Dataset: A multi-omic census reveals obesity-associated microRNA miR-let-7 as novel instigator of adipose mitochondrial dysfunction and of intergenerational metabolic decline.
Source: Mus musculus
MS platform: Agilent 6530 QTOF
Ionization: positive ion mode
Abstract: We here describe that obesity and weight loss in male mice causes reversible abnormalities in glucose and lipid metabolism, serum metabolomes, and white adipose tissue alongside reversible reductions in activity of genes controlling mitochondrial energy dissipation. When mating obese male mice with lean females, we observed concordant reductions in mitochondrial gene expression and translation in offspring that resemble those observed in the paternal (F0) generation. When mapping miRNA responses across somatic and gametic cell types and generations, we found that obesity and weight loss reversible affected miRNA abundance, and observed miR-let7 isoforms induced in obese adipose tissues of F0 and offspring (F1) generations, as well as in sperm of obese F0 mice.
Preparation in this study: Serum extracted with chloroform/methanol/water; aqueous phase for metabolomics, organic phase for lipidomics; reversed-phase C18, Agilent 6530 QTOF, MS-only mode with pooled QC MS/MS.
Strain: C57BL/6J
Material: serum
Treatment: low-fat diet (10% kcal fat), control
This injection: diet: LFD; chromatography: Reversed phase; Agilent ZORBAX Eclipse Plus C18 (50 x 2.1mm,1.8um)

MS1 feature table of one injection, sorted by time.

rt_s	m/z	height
356	467.176	6.9e2
356	352.223	2.5e3
356	271.153	6.9e2
357	274.271	8.4e2
357	90.507	7.0e2
357	274.146	3.0e3
357	199.170	1.2e3
357	227.128	7.2e2
358	101.076	1.7e3
358	560.171	1.3e3
358	121.170	8.7e2
358	136.051	8.5e2
358	98.984	6.8e2
358	274.142	3.4e3
358	182.984	1.8e3
358	276.159	1.1e3
358	178.121	7.8e2
359	515.202	1.5e3
359	537.189	8.6e2
359	559.168	4.0e3
359	213.146	1.4e3
359	575.142	9.6e2
359	145.984	8.9e2
359	943.992	8.2e2
360	302.138	1.6e3
360	317.196	1.6e3
360	339.176	1.3e3
360	420.310	9.9e2
360	299.188	9.3e2
360	492.278	1.1e3
361	448.255	1.8e3
361	223.098	1.1e3
361	130.157	6.9e2
361	404.227	3.9e3
361	583.252	1.7e3
361	149.024	9.7e2
361	132.101	7.0e2
361	409.231	7.0e2
361	368.201	9.5e2
362	223.170	8.3e2
362	321.133	3.3e3
362	604.197	2.7e3
362	559.222	1.9e3
362	258.280	1.3e3
362	133.099	7.8e2
362	619.169	1.8e3
362	317.185	1.4e3
362	271.154	7.6e2
363	581.212	1.2e3
363	318.297	1.0e3
363	266.152	9.2e2
363	277.107	3.4e3
363	272.150	2.5e3
363	228.266	2.4e3
363	100.156	7.2e2
363	114.068	1.2e3
364	223.989	8.7e2
364	233.117	7.2e2
364	97.970	6.6e2
364	274.144	1.9e3
364	663.190	1.6e3
364	620.278	1.0e3
364	293.137	8.8e2
364	121.172	8.8e2
365	625.239	1.3e3
365	294.234	1.2e3
365	395.204	8.8e2
365	272.252	1.5e3
365	378.239	3.3e3
365	195.131	7.0e2
366	279.094	1.6e3
366	301.077	1.4e3
366	691.249	3.2e3
366	279.098	1.7e3
366	223.988	1.3e3
366	707.229	9.9e2
367	270.315	2.7e3
367	223.170	1.2e3
367	669.264	9.1e2
367	664.312	8.6e2
367	109.101	1.7e3
367	156.044	6.8e2
368	341.358	1.0e3
368	241.121	6.7e2
368	195.173	3.1e3
368	391.284	7.4e2
368	373.274	3.6e3
368	177.164	1.5e3
368	735.275	9.2e2
369	426.323	2.6e3
369	355.259	1.8e3
369	233.155	1.6e3
369	442.298	1.0e3
370	101.076	2.1e3
370	342.375	3.6e3
370	247.135	1.7e3
371	342.371	2.7e3
371	130.158	1.0e3
371	121.139	1.8e3
371	100.156	8.5e2
